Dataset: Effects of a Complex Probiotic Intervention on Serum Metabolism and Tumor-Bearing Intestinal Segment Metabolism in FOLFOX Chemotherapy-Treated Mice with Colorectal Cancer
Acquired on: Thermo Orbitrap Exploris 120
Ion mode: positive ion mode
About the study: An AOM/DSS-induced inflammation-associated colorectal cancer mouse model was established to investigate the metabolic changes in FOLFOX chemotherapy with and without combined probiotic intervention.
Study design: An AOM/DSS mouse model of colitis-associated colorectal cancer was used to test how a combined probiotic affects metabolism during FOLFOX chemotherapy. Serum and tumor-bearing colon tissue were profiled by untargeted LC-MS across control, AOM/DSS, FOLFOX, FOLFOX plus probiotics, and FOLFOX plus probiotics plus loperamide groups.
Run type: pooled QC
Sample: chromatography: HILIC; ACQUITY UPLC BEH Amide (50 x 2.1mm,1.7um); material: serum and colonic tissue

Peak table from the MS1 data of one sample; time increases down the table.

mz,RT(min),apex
839.700,1.51,2.0e5
871.586,1.51,1.6e5
186.944,1.51,1.4e5
822.655,1.51,1.3e5
218.989,1.51,1.2e5
179.064,1.51,1.0e5
116.045,1.52,1.3e6
836.670,1.52,8.4e5
422.327,1.52,6.1e5
176.078,1.52,4.2e5
791.606,1.52,3.3e5
181.033,1.52,2.2e5
845.593,1.52,1.7e5
73.040,1.52,1.2e5
808.563,1.52,9.5e4
170.096,1.52,7.9e4
280.162,1.52,7.7e4
89.738,1.53,1.6e6
829.620,1.53,7.0e5
415.361,1.53,1.3e5
277.216,1.53,1.1e5
166.072,1.54,1.9e6
89.849,1.54,8.6e5
827.702,1.54,4.4e5
203.015,1.54,3.1e5
801.588,1.54,2.0e5
835.666,1.55,1.9e6
90.521,1.55,1.1e6
779.606,1.55,1.0e6
78.399,1.55,9.2e5
116.107,1.55,5.4e5
794.626,1.55,3.4e5
821.653,1.55,2.3e5
792.610,1.55,2.1e5
819.637,1.55,2.0e5
826.687,1.55,1.5e5
72.044,1.55,9.0e4
759.223,1.55,7.9e4
90.410,1.56,2.3e6
423.330,1.56,1.8e5
365.550,1.56,1.4e5
735.628,1.57,2.5e5
312.547,1.57,1.3e5
841.715,1.57,1.1e5
90.186,1.58,1.5e6
90.521,1.58,1.3e6
793.622,1.58,6.6e5
271.092,1.58,5.7e5
90.633,1.58,2.9e5
825.685,1.58,2.5e5
851.638,1.58,2.4e5
580.361,1.58,1.3e5
126.055,1.58,1.2e5
88.964,1.58,1.2e5
741.099,1.58,8.2e4
797.653,1.60,1.0e6
133.072,1.60,1.0e6
90.297,1.60,7.6e5
88.853,1.60,2.4e5
155.054,1.60,2.2e5
89.962,1.60,1.9e5
705.653,1.60,1.7e5
1086.088,1.60,1.6e5
1087.418,1.60,1.2e5
301.139,1.60,1.1e5
102.128,1.61,3.4e6
781.621,1.61,2.3e6
978.084,1.61,3.3e5
464.387,1.61,3.0e5
807.563,1.61,2.9e5
849.626,1.61,1.6e5
720.607,1.61,1.5e5
78.622,1.61,1.3e5
181.999,1.61,1.3e5
86.847,1.61,9.2e4
169.061,1.61,8.6e4
396.311,1.62,1.7e6
78.511,1.62,6.0e5
87.295,1.62,4.7e5
87.407,1.62,2.2e5
705.671,1.62,1.8e5
121.032,1.62,1.0e5
78.175,1.63,2.0e6
394.295,1.63,9.7e5
386.327,1.63,2.7e5
1038.077,1.63,1.4e5
347.000,1.63,1.0e5
130.065,1.64,5.6e5
312.130,1.64,1.8e5
384.311,1.64,1.3e5
654.073,1.64,9.9e4
1109.593,1.64,9.1e4
286.044,1.65,1.0e5
78.287,1.66,2.1e6
131.081,1.66,1.6e5
80.948,1.66,1.6e5
977.083,1.67,1.6e5
88.021,1.67,1.3e5
174.128,1.67,1.2e5
139.050,1.68,6.4e5
168.032,1.68,6.1e5
130.050,1.68,4.6e5
128.070,1.68,4.1e5
77.951,1.70,2.4e6
208.097,1.70,1.7e6
79.230,1.70,1.3e6
104.070,1.70,3.0e5
788.671,1.71,2.0e6
735.997,1.71,1.2e6
771.639,1.71,1.1e6
118.032,1.71,1.0e6
112.050,1.71,9.3e5
84.181,1.71,5.6e5
392.279,1.71,5.3e5
436.354,1.71,4.4e5
345.002,1.71,3.8e5
81.401,1.72,3.5e6
769.561,1.72,2.1e6
81.178,1.72,1.5e6
298.114,1.72,1.5e6
751.574,1.72,1.5e6
704.066,1.72,1.3e6
536.406,1.72,1.1e6
767.542,1.72,1.0e6
761.523,1.72,9.4e5
166.072,1.72,9.4e5
126.066,1.72,8.8e5
115.087,1.72,8.3e5
678.560,1.72,8.2e5
835.665,1.72,8.0e5
708.594,1.72,7.9e5
81.513,1.72,7.6e5
703.792,1.72,7.2e5
581.439,1.72,5.9e5
80.842,1.72,5.4e5
739.512,1.73,3.0e6
1065.850,1.73,2.2e6
714.563,1.73,2.1e6
784.585,1.73,1.3e6
1077.347,1.73,1.2e6
79.733,1.73,9.9e5
713.555,1.73,8.7e5
173.071,1.73,7.6e5
610.185,1.73,5.9e5
763.522,1.73,5.8e5
80.729,1.73,5.3e5
762.588,1.73,4.9e5
566.420,1.73,4.7e5
226.159,1.73,4.5e5
82.504,1.73,4.0e5
303.218,1.73,3.7e5
79.844,1.73,3.6e5
80.618,1.74,1.3e6
788.614,1.74,1.1e6
1065.345,1.74,1.1e6
82.393,1.74,9.7e5
174.103,1.74,9.6e5
796.469,1.74,9.0e5
1084.314,1.74,8.2e5
807.571,1.74,7.8e5
358.295,1.74,7.6e5
732.034,1.74,7.0e5
811.604,1.74,6.8e5
684.202,1.74,6.0e5
175.896,1.75,1.3e6
176.018,1.75,1.2e6
834.597,1.75,9.4e5
155.174,1.75,9.2e5
808.583,1.75,7.2e5
781.551,1.75,7.1e5
761.629,1.75,6.1e5
391.777,1.75,6.1e5
175.891,1.75,4.8e5
302.215,1.76,2.8e6
78.510,1.76,1.4e6
1073.833,1.76,1.3e6
727.515,1.76,1.3e6
182.048,1.76,1.2e6
699.541,1.76,9.0e5
801.540,1.76,7.8e5
176.146,1.76,5.9e5
175.391,1.76,4.7e5
142.086,1.76,3.4e5
508.376,1.77,3.2e6
76.730,1.77,2.3e6
711.543,1.77,1.7e6
687.543,1.77,1.5e6
740.521,1.77,1.1e6
622.479,1.77,9.8e5
371.264,1.77,9.7e5
590.381,1.77,7.7e5
986.228,1.77,7.5e5
76.841,1.77,4.8e5
356.280,1.77,4.6e5
130.159,1.77,4.4e5
1135.669,1.78,1.3e6
636.493,1.78,8.1e5
283.173,1.78,6.7e5
151.032,1.78,4.5e5
75.061,1.80,2.0e6
634.482,1.80,1.1e6
75.172,1.80,7.3e5
621.496,1.80,6.8e5
114.066,1.80,6.3e5
122.071,1.80,4.9e5
121.301,1.80,4.8e5
582.296,1.81,3.5e6
506.361,1.81,2.6e6
673.527,1.81,2.1e6
342.264,1.81,1.6e6
1131.826,1.81,1.0e6
697.524,1.81,1.0e6
783.571,1.81,8.9e5
116.415,1.81,8.1e5
70.065,1.81,8.0e5
545.397,1.81,6.6e5
630.446,1.81,6.4e5
118.634,1.81,6.0e5
584.311,1.81,6.0e5
116.527,1.81,4.5e5
118.746,1.81,4.1e5
494.361,1.82,3.0e6
831.695,1.82,1.8e6
1003.710,1.82,1.4e6
112.050,1.82,1.3e6
247.108,1.82,1.3e6
661.528,1.82,1.3e6
564.328,1.82,9.4e5
1129.811,1.82,8.5e5
1055.699,1.82,8.5e5
504.344,1.82,7.3e5
565.328,1.82,6.3e5
116.191,1.82,6.2e5
175.985,1.82,5.8e5
279.159,1.82,5.5e5
85.076,1.82,4.9e5
632.463,1.82,4.4e5
713.497,1.82,4.2e5
130.590,1.82,3.9e5
97.039,1.82,3.3e5
131.081,1.82,3.0e5
560.312,1.83,3.4e6
115.967,1.83,1.7e6
502.327,1.83,1.5e6
647.511,1.83,1.4e6
1101.781,1.83,1.2e6
827.662,1.83,8.3e5
1127.798,1.83,8.2e5
149.023,1.83,5.7e5
989.692,1.83,5.4e5
100.039,1.83,5.1e5
219.076,1.83,4.8e5
622.338,1.83,4.4e5
829.678,1.84,2.2e6
999.682,1.84,1.5e6
165.051,1.84,1.3e6
604.432,1.84,1.3e6
1103.794,1.84,1.2e6
509.345,1.84,8.3e5
157.974,1.84,5.7e5
128.082,1.84,5.7e5
98.975,1.84,5.6e5
144.982,1.84,4.6e5
115.855,1.84,4.4e5
114.091,1.84,3.6e5
199.001,1.85,3.3e6
102.128,1.85,3.0e6
1029.686,1.85,2.9e6
140.002,1.85,2.5e6
566.416,1.85,2.3e6
975.679,1.85,2.0e6
181.028,1.85,1.7e6
600.400,1.85,1.6e6
596.372,1.85,1.6e6
228.098,1.85,1.5e6
184.077,1.85,1.4e6
749.445,1.85,1.3e6
1099.766,1.85,1.3e6
108.055,1.85,1.2e6
598.387,1.85,1.1e6
86.096,1.85,1.1e6
985.661,1.85,8.8e5
130.086,1.85,8.5e5
592.434,1.85,7.1e5
578.393,1.85,6.3e5
122.081,1.85,6.0e5
384.273,1.85,5.7e5
548.311,1.85,5.6e5
142.035,1.85,5.4e5
1058.652,1.85,4.9e5
97.076,1.85,4.4e5
104.071,1.85,3.7e5
464.313,1.86,3.4e6
1013.654,1.86,2.9e6
110.186,1.86,2.6e6
497.390,1.86,2.4e6
455.188,1.86,2.1e6
112.964,1.86,1.8e6
1038.658,1.86,1.7e6
594.486,1.86,1.6e6
1045.627,1.86,1.5e6
110.298,1.86,1.5e6
961.660,1.86,1.4e6
1026.661,1.86,1.2e6
521.291,1.86,1.2e6
745.586,1.86,1.2e6
158.012,1.86,1.1e6
199.999,1.86,9.5e5
578.330,1.86,8.3e5
576.400,1.86,8.0e5
515.314,1.86,7.9e5
110.409,1.86,4.6e5
124.336,1.86,3.1e5
795.428,1.87,3.1e6
592.471,1.87,1.9e6
1061.658,1.87,1.6e6
997.625,1.87,1.6e6
479.332,1.87,1.5e6
989.654,1.87,1.5e6
977.656,1.87,1.2e6
1077.690,1.87,1.2e6
594.308,1.87,8.1e5
1075.668,1.87,4.4e5
566.456,1.88,2.5e6
118.186,1.88,2.5e6
1105.721,1.88,2.1e6
1057.721,1.88,2.0e6
1117.718,1.88,1.6e6
1049.657,1.88,1.5e6
118.298,1.88,1.5e6
115.631,1.88,1.1e6
1069.629,1.88,1.0e6
120.853,1.88,8.9e5
120.964,1.88,5.3e5
1081.717,1.89,3.4e6
751.462,1.89,2.2e6
1025.655,1.89,2.2e6
771.428,1.89,1.6e6
274.183,1.89,1.3e6
131.092,1.89,1.2e6
123.520,1.89,7.4e5
142.086,1.89,6.8e5
121.301,1.91,2.5e6
480.308,1.91,2.4e6
121.412,1.91,1.5e6
1001.658,1.91,1.0e6
962.664,1.91,8.4e5
136.086,1.91,6.9e5
717.553,1.92,2.6e6
118.746,1.92,2.4e6
590.383,1.92,1.7e6
116.638,1.92,1.4e6
316.248,1.92,1.3e6
1078.691,1.92,1.2e6
131.218,1.92,7.6e5
118.857,1.92,7.5e5
133.554,1.92,4.7e5
1059.734,1.93,3.2e6
928.589,1.93,3.1e6
721.581,1.93,2.5e6
116.303,1.93,2.3e6
625.518,1.93,2.2e6
1053.688,1.93,2.1e6
131.094,1.93,2.1e6
705.554,1.93,1.7e6
582.425,1.93,1.5e6
118.410,1.93,9.8e5
100.511,1.94,2.9e6
104.106,1.94,2.2e6
909.548,1.94,1.9e6
116.079,1.95,2.8e6
115.744,1.95,2.0e6
113.077,1.96,2.9e6
113.412,1.96,2.8e6
124.085,1.96,1.8e6
130.086,1.96,1.5e6
115.520,1.97,2.9e6
127.031,1.97,2.0e6
71.073,1.97,9.6e5
1045.627,1.98,3.3e6
497.405,1.98,3.1e6
601.517,1.98,3.1e6
124.086,1.98,3.0e6
1015.161,1.98,2.6e6
124.336,1.98,1.2e6
766.991,1.98,1.0e6
863.563,1.99,3.3e6
104.107,1.99,2.0e6
861.550,1.99,2.0e6
124.210,1.99,1.5e6
1011.640,1.99,1.4e6
110.521,1.99,9.7e5
1001.652,2.00,3.1e6
1029.628,2.00,2.7e6
515.314,2.00,2.7e6
442.352,2.00,2.1e6
507.325,2.00,2.1e6
578.331,2.00,1.8e6
594.308,2.00,1.8e6
269.088,2.02,3.3e6
